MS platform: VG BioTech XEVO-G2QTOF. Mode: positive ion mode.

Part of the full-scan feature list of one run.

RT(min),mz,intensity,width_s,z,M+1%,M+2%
12.55,202.181,4.3e2,2,-,-,-
12.55,171.151,4.7e2,1,-,-,-
12.55,558.100,4.0e2,4,-,-,-
12.55,559.089,3.4e2,2,-,-,-
12.55,558.104,3.5e2,1,-,-,-
12.55,245.116,5.9e2,2,-,-,-
12.55,363.153,3.3e2,1,-,-,-
12.56,158.114,3.5e2,3,-,-,-
12.56,110.020,3.7e2,1,-,-,-
12.56,254.152,4.3e2,1,-,-,-
12.56,240.161,5.4e2,2,-,-,-
12.56,245.112,4.8e2,1,-,-,-
12.57,289.142,5.3e2,4,-,-,-
12.57,349.172,3.4e2,1,-,-,-
12.57,335.200,4.4e2,2,-,-,-
12.57,240.158,5.2e2,1,-,-,-
12.58,130.158,8.7e2,2,-,-,-
12.58,351.193,4.6e2,1,-,-,-
12.58,171.148,5.7e2,9,-,-,-
12.58,240.154,4.0e2,1,-,-,-
12.58,559.096,3.3e2,1,-,-,-
12.58,158.118,3.7e2,2,1,16,-
12.58,111.093,3.2e2,1,-,-,-
12.59,225.167,6.4e2,3,-,-,-
12.59,349.176,5.5e2,1,-,-,-
12.60,254.152,5.0e2,2,-,-,-
12.60,236.141,4.6e2,1,-,-,-
12.60,202.181,6.4e2,2,-,-,-
12.61,245.109,3.3e2,1,-,-,-
12.61,353.203,3.1e2,1,-,-,-
12.61,225.167,6.8e2,2,-,-,-
12.61,349.178,5.4e2,3,-,-,-
12.61,365.166,3.3e2,1,-,-,-
12.61,335.195,5.3e2,1,-,-,-
12.61,289.143,4.4e2,1,-,-,-
12.62,202.185,3.4e2,1,-,-,-
12.62,367.188,3.7e2,2,-,-,-
12.62,226.180,3.8e2,1,-,-,-
12.62,104.107,7.5e2,3,-,-,-
12.62,335.202,3.5e2,1,-,-,-
12.62,351.189,3.4e2,1,-,-,-
12.63,202.179,7.8e2,1,-,-,-
12.63,234.965,5.3e2,1,-,-,-
12.64,240.159,6.6e2,1,1,13,-
12.64,365.168,3.5e2,1,-,-,-
12.64,254.153,4.1e2,3,-,-,-
12.64,236.143,3.9e2,1,-,-,-
12.64,112.086,5.6e2,3,-,-,-
12.64,130.159,5.3e2,3,1,16,-
12.65,289.139,4.5e2,3,-,-,-
12.65,240.163,4.1e2,1,-,-,-
12.65,171.152,3.3e2,1,-,-,-
12.65,353.207,3.2e2,0,-,-,-
12.65,236.958,3.4e2,1,-,-,-
12.65,351.194,3.5e2,2,-,-,-
12.66,236.144,4.3e2,2,-,-,-
12.66,254.157,3.6e2,3,-,-,-
12.67,236.961,4.3e2,1,-,-,-
12.67,365.167,3.5e2,2,-,-,-
12.67,367.187,3.3e2,2,-,-,-
12.67,349.176,4.9e2,1,1,13,-
12.68,351.188,3.5e2,1,-,-,-
12.68,225.168,5.7e2,2,-,-,-
12.68,240.160,5.0e2,2,-,-,-
12.68,236.965,5.2e2,6,-,-,-
12.68,171.152,4.0e2,3,-,-,-
12.69,236.145,3.3e2,2,-,-,-
12.69,234.963,5.2e2,7,-,-,-
12.69,130.160,3.4e2,1,-,-,-
12.70,111.021,3.3e2,1,-,-,-
12.70,351.192,3.8e2,1,-,-,-
12.70,158.120,4.7e2,2,-,-,-
12.71,225.168,4.3e2,2,-,-,-
12.71,349.172,3.2e2,1,-,-,-
12.72,240.159,4.1e2,3,-,-,-
12.72,367.183,4.3e2,1,-,-,-
12.72,112.088,3.5e2,3,-,-,-
12.72,349.183,4.9e2,2,-,-,-
12.73,353.209,4.0e2,1,1,25,-
12.73,349.176,3.8e2,1,-,-,-
12.74,153.138,4.0e2,1,-,-,-
12.75,367.190,3.1e2,3,-,-,-
12.75,85.078,8.1e2,1,-,-,-
12.75,171.148,4.7e2,4,-,-,-
12.76,236.965,5.5e2,1,-,-,-
12.76,245.115,6.8e2,12,-,-,-
12.76,349.178,4.4e2,1,-,-,-
12.76,289.137,4.4e2,1,-,-,-
12.77,146.981,6.2e2,1,-,-,-
12.77,351.191,4.2e2,3,-,-,-
12.77,169.045,5.8e2,1,-,-,-
12.77,543.138,4.2e2,1,-,-,-
12.77,110.008,9.1e2,1,-,-,-
12.77,124.087,8.9e2,7,-,-,-
12.77,392.039,8.3e2,1,-,-,-
12.77,185.980,7.3e2,1,-,-,-
12.77,455.121,6.8e2,1,-,-,-
12.77,172.988,5.3e2,1,-,-,-
12.77,204.087,4.5e2,1,-,-,-
12.77,391.044,4.0e2,1,-,-,-
12.78,182.023,6.9e2,0,-,-,-
12.78,190.979,6.5e2,1,-,-,-
12.78,91.009,6.5e2,0,-,-,-
12.78,99.969,6.4e2,0,-,-,-
12.78,132.138,6.2e2,1,-,-,-
12.78,366.107,6.1e2,1,-,-,-
12.78,364.234,5.4e2,1,-,-,-
12.78,438.046,5.1e2,1,-,-,-
12.78,249.125,5.1e2,1,-,-,-
12.78,226.011,4.9e2,1,-,-,-
12.78,73.531,3.6e2,2,-,-,-
12.78,138.054,8.5e2,1,-,-,-
12.78,425.152,8.5e2,1,-,-,-
12.78,382.927,6.3e2,1,-,-,-
12.78,116.073,5.8e2,1,-,-,-
12.78,351.067,5.2e2,1,-,-,-
12.78,118.086,5.1e2,1,-,-,-
12.78,409.185,4.2e2,1,-,-,-
12.78,249.044,4.1e2,1,-,-,-
12.78,463.166,4.0e2,1,-,-,-
12.78,158.081,3.6e2,1,-,-,-
12.78,89.506,7.1e2,2,-,-,-
12.78,382.931,4.8e2,1,-,-,-
12.78,354.096,4.2e2,1,-,-,-
12.78,156.044,3.9e2,0,-,-,-
12.78,116.070,5.2e2,2,-,-,-
12.78,225.195,3.4e2,1,-,-,-
12.78,275.996,3.3e2,1,-,-,-
12.78,183.963,7.2e2,1,-,-,-
12.78,127.039,6.9e2,1,-,-,-
12.78,221.993,4.6e2,1,-,-,-
12.78,465.171,3.9e2,1,-,-,-
12.78,221.534,3.9e2,1,-,-,-
12.78,399.052,3.7e2,1,-,-,-
12.78,294.187,3.5e2,0,-,-,-
12.78,295.894,3.5e2,1,-,-,-
12.78,85.029,3.4e2,1,-,-,-
12.79,145.049,5.0e2,1,-,-,-
12.79,449.103,4.0e2,1,-,-,-
12.79,218.978,3.6e2,2,-,-,-
12.79,201.025,3.2e2,1,-,-,-
12.79,343.923,7.9e2,2,-,-,-
12.79,200.024,7.6e2,1,2,18,-
12.79,447.047,7.2e2,1,-,-,-
12.79,147.076,4.7e2,2,-,-,-
12.79,113.102,4.6e2,1,-,-,-
12.79,241.053,4.0e2,1,-,-,-
12.79,221.537,3.9e2,2,-,-,-
12.79,136.062,3.2e2,2,-,-,-
12.79,160.025,5.7e2,1,-,-,-
12.79,236.990,5.4e2,1,-,-,-
12.79,449.111,4.9e2,1,-,-,-
12.79,95.044,4.0e2,1,-,-,-
12.79,278.014,3.6e2,1,-,-,-
12.79,648.205,3.6e2,1,-,-,-
12.79,289.985,3.5e2,1,-,-,-
12.79,141.959,8.7e2,2,-,-,-
12.79,154.965,7.8e2,3,-,-,-
12.79,137.964,7.0e2,3,-,-,-
12.79,282.995,5.6e2,1,-,-,-
12.79,336.921,4.7e2,1,-,-,-
12.79,125.972,4.7e2,2,-,-,-
12.79,304.892,4.4e2,2,-,-,-
12.79,169.975,4.3e2,1,-,-,-
12.79,94.545,4.3e2,1,-,-,-
12.79,257.941,4.2e2,1,-,-,-
12.79,274.902,3.2e2,1,-,-,-
12.79,315.930,3.2e2,1,-,-,-
12.79,256.913,4.0e2,1,-,-,-
12.79,295.880,3.7e2,0,-,-,-
12.79,92.001,3.4e2,1,-,-,-
12.80,132.531,7.7e2,1,-,-,-
12.80,99.968,5.1e2,2,-,-,-
12.80,332.922,4.2e2,1,-,-,-
12.80,263.893,4.0e2,1,-,-,-
12.80,289.891,3.8e2,1,-,-,-
12.80,211.003,3.5e2,1,-,-,-
12.80,167.013,8.8e2,2,-,-,-
12.80,109.521,8.1e2,2,-,-,-
12.80,91.007,7.1e2,1,-,-,-
12.80,99.512,6.3e2,2,-,-,-
12.80,332.911,4.2e2,1,-,-,-
12.80,92.007,3.1e2,1,-,-,-
12.80,158.986,8.3e2,3,-,-,-
12.80,174.956,7.0e2,2,-,-,-
12.80,144.987,6.9e2,1,-,-,-
12.80,99.970,5.6e2,1,-,-,-
12.80,180.009,4.6e2,1,-,-,-
12.80,113.518,4.1e2,1,-,-,-
12.80,108.022,3.3e2,1,-,-,-
12.80,114.016,8.6e2,3,-,-,-
12.80,231.975,7.6e2,2,-,-,-
12.80,153.959,6.8e2,2,-,-,-
12.80,98.961,4.2e2,2,-,-,-
12.80,138.981,4.0e2,1,-,-,-
12.80,89.008,3.7e2,2,-,-,-
12.80,91.005,6.9e2,1,-,-,-
12.80,182.022,5.8e2,1,-,-,-
12.80,203.973,5.7e2,1,-,-,-
12.80,81.519,3.4e2,1,-,-,-
